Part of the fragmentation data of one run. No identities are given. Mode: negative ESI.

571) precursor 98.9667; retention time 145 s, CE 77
60.9926 7
66.9588 4
82.9540 100

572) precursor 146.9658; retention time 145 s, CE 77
61.9880 100
103.9200 4

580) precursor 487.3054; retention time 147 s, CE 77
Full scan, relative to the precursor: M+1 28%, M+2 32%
62.9666 66
92.0664 100
284.8892 94
425.9629 93

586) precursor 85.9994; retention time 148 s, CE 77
68.0947 7
68.9561 80
71.0834 7
85.9994 100

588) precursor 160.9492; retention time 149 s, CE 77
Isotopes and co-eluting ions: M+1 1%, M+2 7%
60.9927 100
61.9879 20
72.9693 36
79.9376 8
92.0633 13
99.9257 12
116.9282 12

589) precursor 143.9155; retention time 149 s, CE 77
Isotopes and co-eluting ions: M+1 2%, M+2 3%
56.9954 67
60.9927 21
80.9166 14
99.9257 100
100.9259 12
100.9854 6
143.9153 4

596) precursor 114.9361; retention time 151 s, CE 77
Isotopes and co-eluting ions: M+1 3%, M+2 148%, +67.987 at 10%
71.0136 7
92.0655 5
97.9311 11
114.9361 100

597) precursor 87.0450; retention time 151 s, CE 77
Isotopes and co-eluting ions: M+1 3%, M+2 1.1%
51.7277 11
58.3449 10
71.6719 11
76.5530 13
83.4032 10
87.0450 100

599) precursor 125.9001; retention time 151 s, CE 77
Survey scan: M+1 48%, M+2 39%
61.9879 4
65.0235 2
69.0341 3
69.9034 2
84.9510 3
125.8997 100

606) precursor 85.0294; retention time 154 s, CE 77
68.9560 100
85.0292 23

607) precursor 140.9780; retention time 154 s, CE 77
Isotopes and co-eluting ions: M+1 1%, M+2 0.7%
56.9953 23
60.9928 12
61.9881 7
74.9937 66
75.9941 11
78.9186 100
92.0674 8
97.9312 27
98.0612 13
109.0533 9

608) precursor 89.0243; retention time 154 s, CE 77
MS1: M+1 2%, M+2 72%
65.6888 22
70.8424 17
74.6422 24
89.0244 100

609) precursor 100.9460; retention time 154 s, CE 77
56.9954 100
60.9927 70
61.9880 28
84.9510 9
100.9460 33

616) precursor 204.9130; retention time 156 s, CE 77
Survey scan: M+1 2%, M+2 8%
56.9954 72
59.9849 100
72.9694 11
79.9572 43
92.0651 4
114.9362 5
166.0542 58
204.9133 29

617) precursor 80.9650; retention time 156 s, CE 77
60.9804 4
66.0095 5
80.9649 100

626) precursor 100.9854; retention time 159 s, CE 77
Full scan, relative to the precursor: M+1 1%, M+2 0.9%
56.9954 100
60.9927 66
61.9880 24
84.9510 10

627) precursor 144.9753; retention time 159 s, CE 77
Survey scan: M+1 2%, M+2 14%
56.9954 97
60.9928 28
61.9880 37
99.9257 100
100.9259 14
100.9853 7
101.9242 4
101.9805 3

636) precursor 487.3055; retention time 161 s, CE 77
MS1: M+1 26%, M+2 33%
78.0852 95
86.1139 94
148.1837 88
260.2688 100
281.2907 100

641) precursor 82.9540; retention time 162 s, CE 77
66.9589 17
82.9539 100

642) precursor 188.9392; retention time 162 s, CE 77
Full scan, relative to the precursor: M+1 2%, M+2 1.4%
56.9954 73
59.9849 100
82.9538 4
114.9645 3
188.9391 26

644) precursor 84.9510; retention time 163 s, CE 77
62.9891 1
68.9559 18
84.9510 100

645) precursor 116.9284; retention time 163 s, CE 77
60.9928 18
72.9693 5
73.0290 4
99.9257 100
100.9256 10
116.9281 95

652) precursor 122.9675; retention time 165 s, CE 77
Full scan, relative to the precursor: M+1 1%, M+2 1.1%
56.9954 61
59.9849 100
61.9881 11
66.0684 3
82.9540 27
104.0800 4
109.0173 4
110.0370 4
122.9678 4

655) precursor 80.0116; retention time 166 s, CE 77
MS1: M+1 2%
60.9924 85
63.9623 100
65.0142 82

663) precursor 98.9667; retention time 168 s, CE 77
66.9587 3
82.9540 100
92.0640 3

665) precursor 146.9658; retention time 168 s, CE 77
61.9880 100

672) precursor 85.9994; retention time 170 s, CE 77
68.9560 86
85.9995 100

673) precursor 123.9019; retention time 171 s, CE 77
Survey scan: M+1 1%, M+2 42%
56.9954 19
59.9849 39
60.9927 2
61.9881 4
69.0341 3
82.9539 6
84.9511 4
92.0652 4
112.1202 2
123.9020 100

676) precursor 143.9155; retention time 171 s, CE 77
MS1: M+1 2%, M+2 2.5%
56.9954 65
60.9927 20
80.9167 15
99.9257 100
100.9257 13
100.9855 6
118.0410 4

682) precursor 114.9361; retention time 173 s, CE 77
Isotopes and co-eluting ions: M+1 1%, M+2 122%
71.0138 3
97.9312 9
114.9361 100

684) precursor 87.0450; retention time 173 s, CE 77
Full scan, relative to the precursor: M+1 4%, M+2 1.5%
50.8202 7
51.1086 8
54.5586 8
60.8617 8
62.4337 9
76.1948 10
87.0450 100

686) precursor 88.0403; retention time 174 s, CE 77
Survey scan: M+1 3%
52.1035 17
52.4465 16
55.6069 16
57.4010 16
66.7511 18
69.1365 18
79.6384 18
88.0402 100

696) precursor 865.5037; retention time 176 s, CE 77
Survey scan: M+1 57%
78.9588 100
92.0623 23
92.0688 20
152.9846 6
152.9951 34
165.8664 6
253.2934 7
396.2098 7

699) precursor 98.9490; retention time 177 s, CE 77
60.9928 1
66.9588 1
82.9540 27
98.9489 100

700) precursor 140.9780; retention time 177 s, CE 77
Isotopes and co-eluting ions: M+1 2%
55.9215 11
56.9953 18
74.9935 52
75.9942 13
78.9188 100
82.9534 11
87.0538 9
92.0656 18
98.0609 13

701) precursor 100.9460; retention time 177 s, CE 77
56.9954 100
60.9927 72
61.9880 6
84.9510 24
100.9460 84

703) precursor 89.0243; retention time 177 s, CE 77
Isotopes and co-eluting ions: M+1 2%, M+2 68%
52.1676 15
55.1458 14
71.6506 17
84.2314 16
89.0244 100

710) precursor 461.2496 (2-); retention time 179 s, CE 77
78.9588 100
96.9695 6
152.9957 99
279.2328 42
280.2365 7
281.2476 4

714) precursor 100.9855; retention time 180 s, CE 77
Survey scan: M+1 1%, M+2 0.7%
56.9954 100
60.9927 76
84.9511 63
100.9856 3

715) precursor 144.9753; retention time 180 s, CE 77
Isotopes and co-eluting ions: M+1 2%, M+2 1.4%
51.0274 4
56.9954 100
60.9928 32
99.9257 96
100.9257 14
100.9853 12
101.9303 5

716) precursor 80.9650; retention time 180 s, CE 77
50.6872 4
80.9650 100

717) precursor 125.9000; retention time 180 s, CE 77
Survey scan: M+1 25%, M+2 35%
59.9427 2
63.5798 2
68.1586 2
69.0345 2
75.7142 2
125.8996 100

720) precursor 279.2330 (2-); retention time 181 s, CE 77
59.0133 4
79.9571 5
93.4821 2
96.9600 9
132.6001 3
150.1871 3
236.3249 3
279.2328 100
414.9543 3
491.2492 3

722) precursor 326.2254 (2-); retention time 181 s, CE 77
59.0134 50
78.9586 12
79.9572 100
80.9650 27
92.0653 25
96.9603 10
119.0503 13
124.0076 9
183.0123 20
279.2332 14

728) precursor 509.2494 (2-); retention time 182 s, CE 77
78.9588 23
79.9572 18
96.9600 100
98.9559 8
152.9957 20

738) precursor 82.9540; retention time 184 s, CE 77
66.9589 16
82.9540 100

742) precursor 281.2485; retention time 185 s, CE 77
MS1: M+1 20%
79.9572 1
96.9600 2
281.2484 100

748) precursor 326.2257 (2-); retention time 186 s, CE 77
59.0135 100
79.9572 56
80.9651 16
89.0243 10
92.0672 7
135.1180 6
255.2325 9
256.2363 6
281.2841 8
283.2428 9

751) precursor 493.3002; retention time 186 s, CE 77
78.9588 9
79.9571 17
96.9599 100
152.9956 4

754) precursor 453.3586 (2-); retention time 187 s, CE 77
78.9588 100
79.9572 32
87.0451 86
152.9957 57
171.1028 34
207.0298 65
279.2327 64
313.2387 51
322.2437 81
322.7446 35

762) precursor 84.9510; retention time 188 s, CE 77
68.9560 17
84.9510 100

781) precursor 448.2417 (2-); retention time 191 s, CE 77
78.9588 100
79.9571 28
96.9600 64
124.0072 11
149.0606 45
150.0638 11
152.9957 92
253.2172 21
279.2330 15
281.2486 11

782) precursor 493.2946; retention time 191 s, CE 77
78.9588 35
79.9571 17
96.9600 100
152.9957 14

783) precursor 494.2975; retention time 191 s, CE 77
78.9588 39
79.9572 17
96.9600 100
98.9558 5
152.9957 17

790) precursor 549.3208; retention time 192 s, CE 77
73.0292 100
78.9589 64
79.9572 75
80.9651 7
95.9522 9
96.9600 54
152.9958 25
255.2327 11
311.2230 7
519.2411 6

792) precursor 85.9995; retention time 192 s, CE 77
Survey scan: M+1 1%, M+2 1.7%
68.9560 100
85.9995 90

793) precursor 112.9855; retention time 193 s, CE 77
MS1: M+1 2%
68.9954 100
112.9855 5

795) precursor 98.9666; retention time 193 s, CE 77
66.9588 3
82.9540 100

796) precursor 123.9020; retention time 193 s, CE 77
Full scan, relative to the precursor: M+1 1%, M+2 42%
56.9953 4
59.9848 4
60.9926 2
69.0343 5
92.0638 4
100.9640 2
123.9020 100

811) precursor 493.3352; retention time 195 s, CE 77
78.9588 87
79.9571 19
96.9600 100
152.9957 34
265.2534 5
493.3395 8

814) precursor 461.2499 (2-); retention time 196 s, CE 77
78.9589 100
79.9572 11
96.9601 13
149.0607 12
152.9958 94
162.0686 21
163.0764 23
177.0919 8
279.2328 49
280.2364 9

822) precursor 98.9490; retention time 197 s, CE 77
66.9589 1
82.9540 26
98.9490 100

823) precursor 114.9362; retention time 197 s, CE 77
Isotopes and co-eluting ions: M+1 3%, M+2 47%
69.9989 3
71.0137 6
114.9361 100

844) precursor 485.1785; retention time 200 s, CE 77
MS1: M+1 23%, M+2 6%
78.9589 14
79.9572 100
80.9650 6
96.9600 71
98.9558 20
114.0559 5
124.0073 82
152.9957 7
256.2362 8
485.1807 10

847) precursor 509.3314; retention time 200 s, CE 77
78.9588 43
79.9571 25
96.9600 100
98.9558 5
152.9957 22
281.2484 37
282.2518 7
509.3336 8

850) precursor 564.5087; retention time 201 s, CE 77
78.9588 13
79.9571 32
87.0451 15
95.9522 7
96.9600 44
279.2329 17
280.2361 7
281.2484 100
282.2518 26
283.2639 22

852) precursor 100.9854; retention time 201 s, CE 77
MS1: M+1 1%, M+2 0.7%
56.9954 81
60.9927 57
68.9560 4
84.9510 100

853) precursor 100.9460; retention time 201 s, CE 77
56.9954 21
60.9927 16
68.9561 1
84.9511 28
100.9460 100

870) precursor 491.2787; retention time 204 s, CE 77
78.9588 64
79.9572 23
96.9600 100
152.9957 26

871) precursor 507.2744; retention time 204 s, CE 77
78.9588 14
79.9571 27
96.9600 100
124.0073 3
152.9957 7
279.2329 10

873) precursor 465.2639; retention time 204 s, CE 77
78.9588 8
79.9571 17
96.9599 100
152.9957 4

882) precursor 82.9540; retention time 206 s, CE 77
66.9589 18
82.9540 100

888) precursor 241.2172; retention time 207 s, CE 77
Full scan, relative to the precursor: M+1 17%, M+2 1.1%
92.0670 1
223.2069 1
241.2170 100

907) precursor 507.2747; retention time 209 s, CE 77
78.9588 17
79.9572 30
80.9650 3
96.9600 100
124.0073 4
152.9957 8
279.2329 14

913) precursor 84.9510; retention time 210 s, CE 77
52.9609 1
68.9559 17
84.9510 100

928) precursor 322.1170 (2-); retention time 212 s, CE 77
79.9572 77
80.9650 9
95.9522 25
96.9600 100
307.0936 20
307.5951 8
308.0998 10
322.1166 88
323.6252 11
547.2730 5

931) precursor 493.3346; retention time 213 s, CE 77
78.9588 100
79.9571 16
96.9599 68
152.9956 40
171.0062 3
265.2533 5
493.3419 5

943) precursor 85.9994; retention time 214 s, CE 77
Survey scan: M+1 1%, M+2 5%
68.9560 100
85.9994 36

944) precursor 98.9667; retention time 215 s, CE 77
66.9590 4
82.9540 100

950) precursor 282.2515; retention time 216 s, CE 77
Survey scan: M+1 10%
79.9573 10
92.0649 4
94.9766 2
96.9599 9
247.1497 2
282.2520 100

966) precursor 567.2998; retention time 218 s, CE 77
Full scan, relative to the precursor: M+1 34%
78.9589 7
79.9572 74
80.9650 8
95.9522 36
96.9600 78
297.2434 9
437.2359 13
491.2831 21
537.2852 10
567.2985 100

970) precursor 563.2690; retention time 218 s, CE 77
78.9588 8
79.9572 28
87.0450 13
96.9600 35
279.2327 36
280.2360 23
281.2484 100
282.2519 33
283.2636 12
563.2677 27

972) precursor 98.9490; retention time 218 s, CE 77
66.9589 1
82.9540 27
98.9489 100

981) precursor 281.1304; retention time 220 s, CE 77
79.9571 100
80.9652 15
92.0635 36
92.0687 19
95.9522 23
96.9600 65

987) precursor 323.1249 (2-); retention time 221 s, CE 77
79.9571 67
80.9650 8
95.9522 28
96.9600 100
307.0931 8
308.1009 22
308.6028 7
309.1064 7
323.1242 94
549.2886 6

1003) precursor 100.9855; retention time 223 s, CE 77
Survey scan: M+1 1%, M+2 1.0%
56.9954 100
60.9928 77
84.9511 90

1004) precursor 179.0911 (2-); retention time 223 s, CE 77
74.0067 6
79.9572 100
81.9530 4
116.0174 8

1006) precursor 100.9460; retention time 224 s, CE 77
56.9954 32
60.9927 24
84.9510 30
92.0639 1
100.9460 100

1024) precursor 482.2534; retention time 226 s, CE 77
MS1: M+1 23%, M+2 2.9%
78.9588 48
79.9572 26
96.9600 100
98.9558 4
152.9957 32
255.2327 11

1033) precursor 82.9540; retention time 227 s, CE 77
66.9589 17
82.9540 100

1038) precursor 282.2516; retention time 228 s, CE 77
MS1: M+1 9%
79.9572 35
91.9707 3
92.0647 9
95.9521 14
96.9600 20
101.1334 4
282.2520 100

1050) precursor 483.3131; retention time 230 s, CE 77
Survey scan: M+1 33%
78.9588 77
79.9571 34
96.9600 100
98.9558 7
124.0072 6
152.9957 48
255.2327 17
256.2361 3
439.3207 4
483.3130 42

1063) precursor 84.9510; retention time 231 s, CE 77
52.9609 1
68.9560 16
84.9510 100

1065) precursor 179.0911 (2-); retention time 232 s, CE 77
79.9571 100
81.9530 5

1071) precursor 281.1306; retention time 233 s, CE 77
59.9100 8
79.9572 96
92.0646 12
95.9522 71
96.9599 100
281.1312 15

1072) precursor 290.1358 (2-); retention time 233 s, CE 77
79.9572 85
80.9650 15
95.9522 18
96.9600 67
281.1307 18
290.1359 100
343.1223 20
517.2623 16
519.2786 57
520.2820 20

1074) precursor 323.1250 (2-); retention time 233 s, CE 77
79.9572 62
80.9650 7
95.9522 27
96.9600 89
130.0872 15
308.1012 25
308.6027 9
309.1056 7
323.1242 100
324.6293 6

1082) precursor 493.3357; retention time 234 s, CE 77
78.9588 100
79.9571 24
96.9600 91
152.9957 40
265.2534 5
493.3410 7

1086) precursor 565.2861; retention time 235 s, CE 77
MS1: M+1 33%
78.9588 8
79.9572 61
80.9650 6
95.9522 26
96.9600 63
281.2483 7
282.2517 4
535.2339 16
536.2373 5
565.2833 100

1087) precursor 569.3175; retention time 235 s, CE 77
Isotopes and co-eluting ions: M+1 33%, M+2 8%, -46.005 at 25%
78.9588 38
79.9572 85
80.9650 11
95.9522 39
96.9600 77
114.0559 11
124.0073 20
152.9957 8
539.2690 14
569.3138 100

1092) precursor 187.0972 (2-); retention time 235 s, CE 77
63.9621 11
78.9588 66
79.9571 100
80.9650 38
81.9529 5
96.9600 7
97.0658 6
125.0970 47
126.1003 4
187.0975 13

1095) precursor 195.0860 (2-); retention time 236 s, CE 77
78.9590 5
79.9572 95
80.9650 100
81.9529 3
82.9609 3
95.9522 12
96.9600 83
110.0723 3
151.1131 5

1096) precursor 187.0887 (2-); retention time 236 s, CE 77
63.9621 12
78.9588 73
79.9572 100
80.9650 41
81.9530 6
95.9521 4
96.9600 10
97.0658 5
125.0971 39
126.1004 5

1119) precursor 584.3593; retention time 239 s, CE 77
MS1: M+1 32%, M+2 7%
78.9588 100
79.9571 24
80.9650 9
95.9521 5
96.9600 26
96.9692 5
114.0560 29
125.0008 8
152.9957 26
283.2640 20

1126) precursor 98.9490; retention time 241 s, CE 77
60.9927 1
66.9588 1
82.9540 27
83.0502 1
98.9490 100

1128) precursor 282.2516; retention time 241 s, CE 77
79.9571 57
85.0290 4
92.0628 6
92.0682 7
95.0477 3
95.9521 27
96.9599 43
165.9008 4
186.9456 4
282.2518 100

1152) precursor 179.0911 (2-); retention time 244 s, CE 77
79.9572 100
81.9530 5

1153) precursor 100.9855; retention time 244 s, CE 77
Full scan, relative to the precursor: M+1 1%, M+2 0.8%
56.9954 100
60.9927 71
73.0290 3
84.9510 56

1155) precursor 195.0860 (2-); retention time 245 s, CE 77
78.9588 4
79.9572 100
80.9650 97
81.9530 6
82.9607 5
95.9522 9
96.9600 53
153.1284 13
197.1180 15
197.1546 7

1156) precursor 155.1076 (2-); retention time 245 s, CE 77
71.0136 11
127.0764 8
155.1076 9
157.1232 100
195.1390 12
209.1547 4
223.1700 4
237.1861 4

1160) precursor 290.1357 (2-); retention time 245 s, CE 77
79.9572 87
80.9650 15
95.9522 22
96.9600 72
281.1305 15
290.1359 100
343.1216 24
517.2648 10
519.2785 74
520.2822 24

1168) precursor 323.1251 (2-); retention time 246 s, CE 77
79.9572 73
80.9650 9
95.9522 30
96.9600 98
130.0872 11
307.0940 7
308.1012 23
308.6032 8
309.1065 9
323.1242 100

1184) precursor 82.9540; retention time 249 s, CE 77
66.9589 16
82.9540 100

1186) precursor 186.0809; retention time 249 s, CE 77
63.9621 11
78.9588 41
79.9572 100
80.9650 30
97.0658 4
125.0970 22

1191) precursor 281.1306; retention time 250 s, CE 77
79.9571 91
80.9650 11
92.0628 8
92.0677 11
95.9522 66
96.9599 100
233.0437 6
281.1299 13

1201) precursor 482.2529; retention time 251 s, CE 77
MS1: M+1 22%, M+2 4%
78.9588 53
79.9571 25
96.9600 100
98.9557 4
152.9957 34
255.2327 7

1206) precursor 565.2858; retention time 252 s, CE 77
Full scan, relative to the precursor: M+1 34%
78.9589 5
79.9571 57
80.9649 5
95.9522 24
96.9600 66
281.2483 4
282.2518 3
535.2344 15
536.2380 6
565.2833 100

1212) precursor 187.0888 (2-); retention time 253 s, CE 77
63.9621 12
78.9588 47
79.9572 100
80.9650 39
81.9530 5
125.0971 21

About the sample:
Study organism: Mus musculus
Acquired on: Thermo Q Exactive Orbitrap
Sample: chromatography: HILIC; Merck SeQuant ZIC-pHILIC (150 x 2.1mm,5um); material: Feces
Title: Human to mouse microbiota transfer model demonstrates disease-modifying effects of the short-chain fatty acid biotherapy modified microbiota
Accession: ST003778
